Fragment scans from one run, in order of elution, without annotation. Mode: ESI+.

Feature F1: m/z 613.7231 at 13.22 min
mass:
299.159; 300.148; 301.190; 302.183; 317.152; 319.146; 335.179; 336.204; 337.156; 338.194
RA:
59; 13; 46; 12; 15; 5; 100; 22; 38; 7

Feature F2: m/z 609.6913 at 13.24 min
mass:
299.147; 313.273; 315.189; 316.151; 317.215; 331.193; 333.150; 334.152; 335.165; 591.410
RA:
10; 5; 46; 7; 11; 7; 100; 13; 5; 5

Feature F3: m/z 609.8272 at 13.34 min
mass:
299.178; 313.149; 315.200; 316.211; 317.226; 331.207; 333.178; 334.171; 335.192; 547.256
RA:
15; 16; 55; 10; 29; 7; 100; 13; 31; 11

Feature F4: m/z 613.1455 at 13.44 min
mass:
299.191; 301.216; 307.323; 315.198; 317.183; 318.128; 333.185; 334.219; 335.243; 336.221
RA:
34; 21; 16; 22; 80; 18; 74; 19; 100; 12

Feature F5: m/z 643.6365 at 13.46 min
mass:
315.133; 317.228; 319.244; 329.165; 331.175; 333.171; 335.169; 337.227; 349.177; 367.215
RA:
34; 38; 27; 66; 30; 34; 83; 100; 24; 78

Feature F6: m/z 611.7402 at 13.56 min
mass:
209.045; 299.169; 315.165; 317.164; 333.188; 334.156; 335.209; 336.179; 363.233; 595.377
RA:
11; 14; 27; 31; 50; 9; 100; 16; 11; 23

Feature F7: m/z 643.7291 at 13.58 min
mass:
315.215; 316.164; 329.151; 333.198; 334.199; 335.164; 365.094; 367.210; 368.149; 625.365
RA:
28; 4; 4; 100; 15; 4; 3; 12; 3; 3

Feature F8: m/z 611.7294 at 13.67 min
mass:
301.175; 315.223; 316.211; 317.184; 333.206; 334.170; 335.237
RA:
6; 41; 10; 3; 100; 16; 7

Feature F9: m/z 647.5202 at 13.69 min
mass:
319.211; 333.239; 334.220; 337.197; 338.242; 385.209; 441.246; 442.231; 591.265; 645.390
RA:
8; 100; 23; 90; 17; 10; 12; 8; 9; 26

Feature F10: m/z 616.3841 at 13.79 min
mass:
301.185; 302.213; 317.203; 319.194; 335.198; 336.178; 337.214; 338.200
RA:
49; 12; 3; 11; 4; 2; 100; 19

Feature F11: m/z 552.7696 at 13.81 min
mass:
282.253; 296.284; 297.325; 300.252; 534.450; 535.519
RA:
6; 100; 17; 15; 8; 3

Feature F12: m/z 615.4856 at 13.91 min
mass:
301.183; 317.190; 319.188; 320.161; 333.205; 334.186; 335.189; 336.190; 337.202; 613.320
RA:
31; 56; 69; 14; 35; 15; 100; 30; 50; 10

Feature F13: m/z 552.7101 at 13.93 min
mass:
296.268; 297.291; 300.291; 477.351; 478.279; 479.352; 507.265; 508.244; 515.226; 534.348
RA:
100; 17; 19; 48; 13; 7; 23; 8; 6; 7

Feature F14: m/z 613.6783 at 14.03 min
mass:
301.157; 317.170; 318.204; 319.188; 320.261; 333.179; 334.179; 335.171; 336.214; 337.226
RA:
8; 26; 6; 7; 3; 13; 4; 100; 17; 8

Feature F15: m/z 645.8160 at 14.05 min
mass:
317.182; 335.205; 349.160; 365.253; 367.239; 368.198; 385.190; 441.288; 591.308; 627.326
RA:
30; 23; 27; 22; 100; 16; 13; 46; 24; 14

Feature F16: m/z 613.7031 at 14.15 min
mass:
301.192; 315.254; 317.185; 318.130; 319.203; 333.235; 335.215; 336.211; 337.223; 553.327
RA:
10; 5; 33; 6; 14; 10; 100; 18; 21; 6

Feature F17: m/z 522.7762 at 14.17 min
mass:
255.111; 270.279; 271.292; 298.336; 299.353; 307.120; 359.067; 361.194; 407.268; 463.230
RA:
3; 66; 12; 100; 15; 3; 5; 3; 3; 4

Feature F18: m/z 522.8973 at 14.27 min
mass:
151.063; 270.332; 271.295; 275.227; 298.342; 299.366; 360.290; 503.286; 504.374; 505.209
RA:
34; 90; 18; 13; 100; 34; 26; 19; 10; 12

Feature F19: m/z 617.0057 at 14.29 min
mass:
317.219; 318.227; 319.140; 333.200; 335.196; 336.215; 337.208; 597.394; 599.374; 615.403
RA:
53; 12; 8; 22; 100; 17; 17; 10; 7; 60

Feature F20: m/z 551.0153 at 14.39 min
mass:
298.335; 299.354; 437.250
RA:
100; 26; 2

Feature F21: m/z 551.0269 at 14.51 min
mass:
280.289; 296.217; 297.168; 298.354; 339.327; 461.249; 462.370; 491.278; 534.399; 549.309
RA:
2; 2; 3; 100; 3; 4; 2; 4; 4; 2

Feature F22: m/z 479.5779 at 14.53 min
mass:
197.117; 198.160; 239.131; 305.331; 354.040; 432.290; 459.175; 460.373; 461.260; 462.363
RA:
100; 9; 15; 7; 9; 9; 10; 34; 39; 8

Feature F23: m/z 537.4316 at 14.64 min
mass:
197.101; 213.102; 255.129; 256.142; 374.350; 375.214; 434.279; 477.302; 491.302; 492.474
RA:
14; 12; 100; 10; 3; 3; 4; 2; 9; 3

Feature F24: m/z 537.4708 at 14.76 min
mass:
197.120; 213.075; 253.121; 255.132; 256.129; 518.439; 519.427; 520.431; 521.445; 535.322
RA:
18; 9; 4; 100; 11; 3; 3; 4; 2; 2

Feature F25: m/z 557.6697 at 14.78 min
mass:
265.204; 371.149; 372.171; 431.321; 513.313; 521.368; 538.447; 539.366; 540.349; 541.351
RA:
25; 100; 91; 55; 24; 24; 39; 55; 38; 46

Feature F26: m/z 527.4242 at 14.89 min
mass:
255.122; 270.235; 327.160; 328.164; 491.355; 508.245; 509.279; 510.243; 511.234; 525.322
RA:
46; 13; 89; 11; 27; 11; 27; 10; 11; 100

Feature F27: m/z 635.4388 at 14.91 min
mass:
243.133; 409.110; 410.080; 578.357; 579.290; 615.390; 620.348; 629.386; 630.430; 633.391
RA:
30; 97; 36; 39; 40; 30; 72; 28; 59; 100

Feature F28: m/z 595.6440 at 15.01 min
mass:
213.091; 255.171; 256.163; 271.137; 272.098; 313.150; 314.153
RA:
3; 19; 4; 15; 2; 100; 13

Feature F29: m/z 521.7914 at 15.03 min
mass:
239.083; 295.107; 386.294; 397.064; 421.358; 461.312; 462.347; 480.091; 481.293; 504.428
RA:
41; 5; 6; 7; 5; 100; 23; 5; 5; 6

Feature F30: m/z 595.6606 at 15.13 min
mass:
213.109; 255.167; 256.172; 271.160; 313.181; 314.171; 315.162; 317.191; 318.194; 593.364
RA:
2; 17; 3; 14; 80; 10; 2; 100; 15; 6

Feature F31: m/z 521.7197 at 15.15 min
mass:
239.105; 298.335; 382.037; 434.367; 461.356; 462.363; 463.302; 502.393; 504.327; 505.264
RA:
44; 11; 11; 10; 100; 33; 16; 11; 25; 17

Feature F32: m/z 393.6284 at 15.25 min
mass:
199.139; 211.154; 251.165; 267.188; 268.170; 269.183; 270.170; 309.239; 335.253; 375.222
RA:
10; 8; 9; 23; 100; 40; 8; 7; 20; 7

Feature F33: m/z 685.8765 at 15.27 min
mass:
354.953; 389.241; 409.279; 515.263; 665.562; 666.269; 677.961; 681.425; 683.315; 684.294
RA:
30; 32; 31; 90; 34; 46; 34; 100; 58; 34

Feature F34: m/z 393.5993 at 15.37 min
mass:
199.093; 211.105; 249.129; 251.148; 267.134; 268.159; 269.148; 309.166; 335.200; 336.245
RA:
10; 6; 6; 6; 23; 100; 41; 5; 14; 6

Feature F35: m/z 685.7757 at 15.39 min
mass:
323.146; 355.241; 392.428; 420.152; 429.116; 429.342; 528.397; 642.397; 663.834; 666.397
RA:
24; 59; 50; 83; 33; 25; 24; 26; 100; 37

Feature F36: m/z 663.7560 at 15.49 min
mass:
495.268; 496.221; 551.290; 552.259; 553.315; 607.318; 608.266; 609.323
RA:
15; 5; 59; 21; 6; 100; 32; 5

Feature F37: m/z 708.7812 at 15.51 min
mass:
607.359; 608.311; 663.417; 664.340
RA:
22; 11; 100; 45

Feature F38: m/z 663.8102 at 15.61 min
mass:
495.243; 496.212; 551.273; 552.234; 553.241; 607.322; 608.271; 609.262
RA:
11; 6; 59; 18; 5; 100; 35; 5

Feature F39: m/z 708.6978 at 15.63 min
mass:
323.314; 429.237; 551.245; 607.332; 608.279; 663.429; 664.355; 689.264; 690.326
RA:
7; 4; 3; 23; 11; 100; 44; 5; 3

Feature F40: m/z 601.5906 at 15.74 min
mass:
321.177; 349.176; 350.121; 459.339; 462.401; 471.306; 513.397; 545.398; 546.246; 599.394
RA:
3; 100; 18; 7; 2; 3; 2; 3; 2; 22

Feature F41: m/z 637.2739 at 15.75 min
mass:
295.177; 297.215; 355.184; 356.233; 519.348; 577.376; 578.374; 579.459; 617.452; 635.447
RA:
15; 13; 53; 10; 18; 100; 44; 10; 33; 20

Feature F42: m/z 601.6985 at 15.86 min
mass:
349.151; 350.154; 415.164; 420.303; 459.375; 460.301; 472.318; 545.333; 546.428
RA:
100; 25; 3; 2; 8; 5; 2; 8; 2

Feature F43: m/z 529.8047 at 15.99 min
mass:
251.084; 315.168; 349.097; 485.068; 487.343; 493.239; 494.420; 511.331; 512.453; 513.262
RA:
8; 23; 7; 7; 24; 35; 18; 100; 43; 8

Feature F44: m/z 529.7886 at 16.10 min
mass:
280.225; 317.180; 327.199; 349.210; 483.173; 493.317; 510.430; 511.373; 512.413; 513.375
RA:
33; 32; 21; 31; 22; 32; 76; 69; 100; 53

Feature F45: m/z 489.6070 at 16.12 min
mass:
165.094; 257.174; 275.163; 293.183; 295.202; 433.281; 434.308; 471.413; 472.331; 487.276
RA:
29; 26; 48; 18; 37; 33; 20; 36; 22; 100

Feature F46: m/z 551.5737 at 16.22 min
mass:
295.152; 298.300; 299.135; 367.207; 491.381; 492.451; 493.411; 507.273; 509.254; 532.398
RA:
22; 55; 36; 38; 100; 33; 19; 23; 34; 16

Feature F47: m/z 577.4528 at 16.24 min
mass:
237.163; 253.134; 295.175; 296.181; 299.185; 535.363; 536.390; 559.190; 560.335; 575.337
RA:
7; 14; 35; 7; 100; 76; 26; 15; 10; 72

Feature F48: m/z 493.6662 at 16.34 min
mass:
243.226; 244.159; 261.201; 262.202; 263.208; 279.216; 280.175; 313.110; 475.409; 476.313
RA:
29; 4; 40; 7; 3; 28; 4; 6; 100; 27

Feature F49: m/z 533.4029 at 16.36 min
mass:
276.263; 306.144; 309.178; 423.305; 485.398; 514.358; 515.028; 515.290; 516.368; 531.315
RA:
10; 8; 8; 7; 9; 8; 8; 23; 13; 100

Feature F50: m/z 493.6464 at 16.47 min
mass:
243.204; 259.211; 261.196; 262.199; 277.203; 278.199; 279.216; 295.185; 475.348; 476.358
RA:
24; 8; 45; 12; 33; 10; 38; 22; 100; 45

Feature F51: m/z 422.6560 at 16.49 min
mass:
134.141; 135.111; 148.137; 296.254; 322.253; 336.263; 337.260; 338.278; 350.280; 351.239
RA:
48; 3; 15; 7; 13; 100; 53; 8; 12; 7

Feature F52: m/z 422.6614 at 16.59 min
mass:
134.121; 135.080; 148.134; 296.182; 322.213; 336.272; 337.250; 338.186; 350.285; 351.245
RA:
24; 4; 13; 5; 7; 100; 38; 5; 10; 6

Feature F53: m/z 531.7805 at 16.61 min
mass:
301.229; 305.231; 317.164; 403.053; 471.228; 487.187; 513.408; 514.185; 514.398; 515.509
RA:
13; 29; 41; 17; 14; 26; 100; 12; 41; 25

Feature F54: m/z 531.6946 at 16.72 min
mass:
317.174; 335.180; 349.202; 485.284; 512.435; 513.359; 514.383; 515.301; 515.478; 516.309
RA:
48; 28; 75; 20; 29; 100; 26; 83; 40; 34

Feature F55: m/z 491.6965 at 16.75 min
mass:
171.155; 217.190; 241.235; 249.215; 259.121; 277.183; 278.154; 279.208; 295.229; 475.307
RA:
16; 14; 18; 14; 19; 100; 26; 15; 69; 23

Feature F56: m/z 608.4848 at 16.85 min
mass:
283.335; 297.991; 319.316; 338.902; 354.969; 370.975; 551.223; 590.319; 590.540; 606.366
RA:
17; 14; 31; 15; 100; 16; 28; 25; 18; 56

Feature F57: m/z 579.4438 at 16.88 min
mass:
239.174; 297.195; 298.122; 405.221; 559.488; 560.235; 561.212; 562.532; 575.349; 577.376
RA:
10; 81; 17; 9; 11; 15; 23; 10; 29; 100

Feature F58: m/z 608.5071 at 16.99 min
mass:
297.040; 325.222; 353.296; 355.027; 491.230; 495.153; 551.244; 571.468; 589.405; 606.434
RA:
10; 13; 16; 100; 11; 10; 25; 10; 12; 92

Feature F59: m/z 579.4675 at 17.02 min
mass:
239.108; 297.141; 321.340; 327.300; 533.373; 535.268; 561.176; 562.507; 563.283; 577.378
RA:
34; 64; 19; 15; 21; 17; 22; 31; 26; 100

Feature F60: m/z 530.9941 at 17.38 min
mass:
280.158; 317.179; 349.120; 502.391; 511.255; 512.405; 513.391; 514.463; 515.226; 529.235
RA:
18; 69; 25; 17; 22; 100; 40; 94; 85; 30

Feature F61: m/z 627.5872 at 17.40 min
mass:
309.211; 375.208; 415.238; 516.221; 541.452; 585.412; 586.417; 608.491; 625.378; 625.535
RA:
53; 30; 17; 14; 21; 45; 15; 12; 100; 11

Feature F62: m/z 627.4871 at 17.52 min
mass:
309.204; 375.163; 415.125; 511.280; 541.346; 542.400; 585.423; 586.395; 609.411; 625.410
RA:
53; 49; 36; 19; 20; 20; 47; 23; 21; 100

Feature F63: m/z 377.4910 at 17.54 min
mass:
195.021; 213.142; 237.189; 251.125; 252.090; 253.173; 283.245; 293.201; 297.155; 307.206
RA:
9; 12; 11; 34; 11; 22; 13; 100; 10; 40

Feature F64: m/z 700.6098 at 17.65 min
mass:
282.234; 429.315; 634.642; 664.594; 665.620; 682.578; 683.543
RA:
2; 2; 2; 14; 6; 100; 43

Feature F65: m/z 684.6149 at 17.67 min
mass:
268.904; 324.982; 355.041; 356.047; 357.020; 358.990; 429.044; 430.019; 430.984; 664.611
RA:
5; 3; 22; 5; 3; 5; 100; 35; 15; 3

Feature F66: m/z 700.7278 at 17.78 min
mass:
282.308; 646.576; 647.547; 664.611; 665.619; 682.601; 683.136; 683.560; 684.582
RA:
3; 3; 2; 16; 6; 100; 3; 47; 4

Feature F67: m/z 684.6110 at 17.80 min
mass:
268.904; 324.950; 355.013; 356.012; 358.948; 429.036; 430.015; 431.002; 664.701; 666.584
RA:
7; 5; 22; 9; 9; 100; 37; 21; 5; 6

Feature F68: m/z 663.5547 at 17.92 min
mass:
495.217; 496.197; 551.250; 552.259; 553.221; 607.277; 607.995; 608.309; 609.286; 651.765
RA:
15; 10; 57; 21; 3; 100; 4; 36; 2; 4

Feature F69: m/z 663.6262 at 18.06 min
mass:
495.290; 496.204; 551.277; 552.240; 607.289; 608.265; 609.290; 621.418; 647.305; 648.270
RA:
14; 4; 63; 24; 100; 40; 4; 3; 13; 7

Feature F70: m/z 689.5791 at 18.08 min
mass:
391.315; 549.404; 571.417; 602.553; 637.366; 638.991; 649.102; 657.574; 678.608; 680.023
RA:
74; 100; 29; 22; 36; 21; 44; 22; 30; 32

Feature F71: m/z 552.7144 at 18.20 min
mass:
359.928; 361.875; 362.915; 455.257; 475.302; 490.664; 491.742; 492.142; 493.306; 523.267
RA:
15; 100; 18; 12; 11; 13; 14; 13; 13; 17

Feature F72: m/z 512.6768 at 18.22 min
mass:
471.677; 485.441; 486.358; 490.320; 491.158; 492.836; 494.678; 495.336; 496.051; 512.679
RA:
50; 72; 50; 49; 52; 48; 79; 99; 53; 100

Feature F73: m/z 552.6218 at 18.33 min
mass:
359.918; 361.881; 362.885; 472.835; 473.789; 491.194; 492.145; 522.832; 523.271; 523.599
RA:
11; 100; 15; 11; 10; 14; 15; 10; 11; 12

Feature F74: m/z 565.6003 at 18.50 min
mass:
485.744; 492.721; 504.350; 518.763; 538.789; 541.083; 541.612; 547.718; 548.118; 552.696
RA:
52; 100; 58; 60; 77; 82; 51; 50; 51; 92

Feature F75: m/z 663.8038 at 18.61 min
mass:
495.180; 496.309; 551.233; 552.245; 553.288; 607.279; 608.323; 609.286; 647.380; 648.333
RA:
14; 6; 50; 21; 4; 100; 53; 9; 27; 13

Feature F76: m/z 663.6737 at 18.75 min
mass:
495.240; 496.177; 551.271; 552.239; 564.667; 607.260; 608.316; 609.172; 647.383; 648.275
RA:
13; 4; 64; 36; 5; 100; 51; 7; 21; 15

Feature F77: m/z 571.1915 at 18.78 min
mass:
361.865; 495.694; 510.677; 511.715; 512.264; 512.691; 513.654; 531.545; 532.772; 552.686
RA:
21; 34; 13; 15; 12; 100; 48; 14; 11; 39

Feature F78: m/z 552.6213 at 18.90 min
mass:
359.864; 361.854; 362.878; 471.700; 473.655; 490.141; 491.193; 491.959; 523.277; 523.719
RA:
14; 100; 14; 15; 14; 13; 16; 12; 14; 15

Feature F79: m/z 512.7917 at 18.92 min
mass:
472.890; 484.704; 486.056; 486.762; 491.589; 491.960; 492.815; 493.906; 496.187; 506.745
RA:
55; 76; 62; 70; 100; 56; 85; 77; 67; 75

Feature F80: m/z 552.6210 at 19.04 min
mass:
295.053; 361.804; 473.974; 475.509; 478.209; 495.022; 497.045; 497.992; 519.461; 543.866
RA:
51; 70; 71; 48; 55; 58; 53; 64; 53; 100

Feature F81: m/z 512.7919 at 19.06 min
mass:
473.023; 493.522; 494.836; 495.050; 498.379; 499.272; 504.076; 506.325; 506.592; 510.683
RA:
85; 79; 91; 51; 84; 58; 52; 54; 52; 100

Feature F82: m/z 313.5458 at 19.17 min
mass:
109.052; 123.115; 152.084; 178.209; 215.162; 219.147; 239.085; 257.196; 268.022; 295.148
RA:
67; 94; 34; 29; 31; 54; 40; 100; 84; 30

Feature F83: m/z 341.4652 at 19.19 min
mass:
112.147; 201.053; 251.056; 265.272; 267.241; 285.207; 297.709; 300.740; 322.125; 325.273
RA:
23; 21; 20; 21; 21; 100; 34; 23; 67; 41

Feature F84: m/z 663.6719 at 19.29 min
mass:
446.178; 474.274; 495.225; 496.138; 551.275; 552.233; 607.290; 608.311; 608.886; 609.261
RA:
4; 3; 15; 6; 54; 29; 100; 27; 5; 8

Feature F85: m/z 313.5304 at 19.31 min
mass:
109.141; 117.154; 150.115; 151.056; 163.199; 165.051; 228.272; 239.276; 257.229; 283.896
RA:
100; 50; 76; 49; 33; 46; 65; 96; 37; 47

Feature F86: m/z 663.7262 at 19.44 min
mass:
495.193; 496.247; 551.216; 552.264; 553.255; 607.296; 608.266; 609.907; 638.022; 647.386
RA:
11; 7; 56; 28; 10; 100; 41; 2; 2; 3

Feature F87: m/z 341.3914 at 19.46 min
mass:
109.084; 111.129; 115.078; 160.178; 175.178; 285.285; 286.179; 294.178; 298.834; 323.084
RA:
46; 43; 50; 100; 71; 84; 43; 64; 91; 60

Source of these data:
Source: Fungi
MS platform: amaZon X
Preparation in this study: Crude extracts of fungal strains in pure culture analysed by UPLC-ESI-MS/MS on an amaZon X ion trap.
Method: UPLC-ESI-MS/MS, amaZon X
Setting: root endosphere isolate
Material: crude extract of pure fungal culture
Study: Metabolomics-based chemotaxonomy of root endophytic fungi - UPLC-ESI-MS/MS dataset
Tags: Endophytes, Fungi
MassIVE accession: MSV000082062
